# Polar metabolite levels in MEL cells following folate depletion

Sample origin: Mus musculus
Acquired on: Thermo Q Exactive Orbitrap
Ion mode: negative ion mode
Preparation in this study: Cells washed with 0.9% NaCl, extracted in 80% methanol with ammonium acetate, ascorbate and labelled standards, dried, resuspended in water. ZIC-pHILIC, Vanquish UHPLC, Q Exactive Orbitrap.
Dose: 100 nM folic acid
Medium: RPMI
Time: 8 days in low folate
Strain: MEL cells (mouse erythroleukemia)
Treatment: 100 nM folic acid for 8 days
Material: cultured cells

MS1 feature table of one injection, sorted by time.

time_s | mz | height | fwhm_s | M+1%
257 | 220.029 | 4.8e4 | 35 | -
257 | 314.137 | 3.4e4 | 51 | -
257 | 138.043 | 2.6e4 | 12 | -
258 | 184.968 | 7.1e4 | 148 | -
258 | 265.036 | 5.1e4 | 15 | -
258 | 280.237 | 2.8e4 | 37 | -
258 | 313.239 | 2.4e4 | 13 | -
258 | 210.114 | 2.4e4 | 29 | -
260 | 148.026 | 3.1e4 | 12 | -
260 | 145.087 | 2.6e4 | 12 | -
261 | 134.062 | 1.1e5 | 29 | -
261 | 125.901 | 6.1e4 | 57 | -
261 | 109.942 | 4.3e4 | 182 | -
261 | 129.039 | 3.6e4 | 47 | -
261 | 311.151 | 2.9e4 | 38 | -
261 | 381.233 | 2.5e4 | 19 | -
263 | 189.035 | 3.5e5 | 32 | -
263 | 200.003 | 1.2e5 | 22 | -
263 | 218.093 | 4.4e4 | 13 | -
263 | 95.012 | 4.2e4 | 44 | -
263 | 153.020 | 4.0e4 | 16 | -
263 | 123.009 | 2.6e4 | 15 | -
263 | 181.088 | 2.5e4 | 18 | -
264 | 281.100 | 1.4e5 | 48 | -
264 | 130.999 | 4.4e4 | 10 | -
264 | 258.147 | 3.5e4 | 25 | -
264 | 187.134 | 3.0e4 | 28 | -
264 | 251.166 | 2.6e4 | 29 | -
266 | 171.068 | 5.0e5 | 6 | -
266 | 163.063 | 4.5e5 | 6 | -
266 | 109.041 | 4.3e5 | 6 | -
266 | 148.052 | 4.1e5 | 9 | -
266 | 157.052 | 3.4e5 | 6 | -
266 | 131.036 | 2.8e5 | 6 | -
266 | 136.052 | 2.4e5 | 9 | -
266 | 159.068 | 2.4e5 | 6 | -
266 | 175.063 | 2.3e5 | 12 | -
266 | 122.036 | 2.1e5 | 9 | -
266 | 173.083 | 1.8e5 | 6 | -
266 | 120.057 | 1.7e5 | 7 | -
266 | 201.078 | 1.2e5 | 7 | -
266 | 187.062 | 1.1e5 | 10 | -
266 | 124.052 | 1.0e5 | 6 | -
266 | 225.090 | 9.8e4 | 7 | -
266 | 155.047 | 9.3e4 | 22 | -
266 | 173.047 | 8.4e4 | 6 | -
266 | 141.067 | 8.0e4 | 6 | -
266 | 127.052 | 7.6e4 | 7 | -
266 | 204.089 | 6.4e4 | 12 | -
266 | 139.052 | 5.8e4 | 20 | -
266 | 392.121 | 5.5e4 | 48 | -
266 | 219.089 | 4.5e4 | 13 | -
266 | 262.068 | 4.4e4 | 31 | -
266 | 226.109 | 4.3e4 | 25 | -
266 | 215.094 | 4.2e4 | 23 | -
266 | 224.057 | 3.9e4 | 17 | -
266 | 91.030 | 3.9e4 | 32 | -
266 | 219.101 | 3.8e4 | 22 | -
266 | 97.041 | 3.3e4 | 53 | -
266 | 215.057 | 3.1e4 | 17 | -
266 | 390.983 | 2.5e4 | 12 | -
266 | 297.281 | 2.5e4 | 54 | -
267 | 177.041 | 8.6e4 | 49 | -
267 | 373.973 | 3.0e4 | 23 | -
267 | 185.112 | 2.9e4 | 43 | -
269 | 240.086 | 1.9e5 | 44 | -
269 | 244.100 | 5.2e4 | 22 | -
269 | 139.939 | 3.8e4 | 30 | -
269 | 296.991 | 3.0e4 | 13 | -
269 | 256.060 | 2.4e4 | 17 | -
270 | 134.048 | 3.1e5 | 33 | -
270 | 296.101 | 9.8e4 | 19 | -
270 | 322.078 | 5.9e4 | 43 | -
270 | 144.103 | 5.6e4 | 20 | -
270 | 178.073 | 5.1e4 | 19 | -
270 | 353.344 | 2.9e4 | 29 | -
270 | 112.004 | 2.7e4 | 9 | -
272 | 115.071 | 5.0e5 | 7 | -
272 | 277.018 | 3.2e5 | 10 | 14
272 | 136.020 | 1.2e5 | 31 | -
272 | 92.975 | 4.7e4 | 20 | -
272 | 307.196 | 4.6e4 | 135 | -
272 | 252.074 | 3.7e4 | 9 | -
272 | 795.565 | 3.5e4 | 9 | -
272 | 306.030 | 2.9e4 | 23 | -
272 | 273.093 | 2.9e4 | 28 | -
273 | 515.197 | 6.4e4 | 25 | -
273 | 455.161 | 5.7e4 | 25 | -
273 | 221.094 | 4.7e4 | 22 | -
273 | 397.228 | 4.5e4 | 208 | -
273 | 440.143 | 4.2e4 | 32 | -
273 | 167.108 | 3.0e4 | 10 | -
274 | 234.008 | 2.8e4 | 15 | -
274 | 88.012 | 2.8e4 | 30 | -
274 | 328.926 | 2.6e4 | 10 | -
274 | 145.087 | 2.6e4 | 14 | -
274 | 91.030 | 2.6e4 | 9 | -
274 | 215.013 | 2.6e4 | 9 | -
274 | 220.179 | 2.5e4 | 15 | -
276 | 168.054 | 7.7e4 | 17 | -
